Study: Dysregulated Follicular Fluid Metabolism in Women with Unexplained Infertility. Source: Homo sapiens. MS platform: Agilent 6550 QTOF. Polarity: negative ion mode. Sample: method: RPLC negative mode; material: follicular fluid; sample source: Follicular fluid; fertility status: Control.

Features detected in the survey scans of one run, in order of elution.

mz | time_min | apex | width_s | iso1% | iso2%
198.993 | 11.89 | 1.6e3 | 15 | - | -
910.613 | 11.89 | 1.3e3 | 28 | - | -
585.005 | 11.90 | 2.5e3 | 12 | - | -
226.994 | 11.90 | 1.8e3 | 34 | - | -
781.002 | 11.90 | 1.7e3 | 93 | - | -
207.833 | 11.90 | 1.7e3 | 22 | - | -
885.013 | 11.90 | 1.6e3 | 49 | - | -
208.982 | 11.90 | 1.6e3 | 30 | - | -
913.012 | 11.90 | 1.4e3 | 46 | - | -
238.997 | 11.90 | 1.4e3 | 11 | - | -
157.860 | 11.90 | 1.3e3 | 11 | - | -
977.009 | 11.90 | 1.3e3 | 30 | - | -
188.995 | 11.90 | 1.2e3 | 14 | - | -
863.657 | 11.90 | 1.1e3 | 22 | - | -
986.749 | 11.90 | 1.0e3 | 7 | - | -
911.020 | 11.92 | 1.5e3 | 24 | - | -
933.017 | 11.92 | 1.5e3 | 48 | - | -
162.016 | 11.92 | 9.5e2 | 14 | - | -
232.986 | 11.96 | 2.4e3 | 30 | - | -
260.992 | 11.96 | 2.3e3 | 59 | - | -
274.991 | 11.96 | 2.0e3 | 56 | - | -
829.012 | 11.96 | 1.7e3 | 98 | - | -
989.021 | 11.96 | 1.5e3 | 48 | - | -
546.837 | 11.96 | 1.4e3 | 10 | - | -
799.657 | 11.96 | 1.4e3 | 36 | - | -
271.016 | 11.96 | 1.4e3 | 18 | - | -
999.014 | 11.96 | 1.3e3 | 27 | - | -
128.033 | 11.98 | 2.1e3 | 22 | - | -
789.009 | 11.98 | 2.0e3 | 28 | - | -
988.765 | 11.98 | 1.7e3 | 17 | - | -
873.012 | 11.98 | 1.6e3 | 41 | - | -
845.003 | 11.98 | 1.5e3 | 74 | - | -
174.998 | 11.98 | 1.2e3 | 16 | - | -
853.013 | 12.00 | 1.8e3 | 45 | - | -
238.990 | 12.00 | 1.7e3 | 13 | - | -
584.999 | 12.03 | 2.5e3 | 12 | - | -
196.983 | 12.03 | 1.9e3 | 21 | - | -
198.990 | 12.03 | 1.6e3 | 14 | - | -
909.605 | 12.07 | 2.4e3 | 60 | - | -
144.990 | 12.07 | 1.2e3 | 10 | - | -
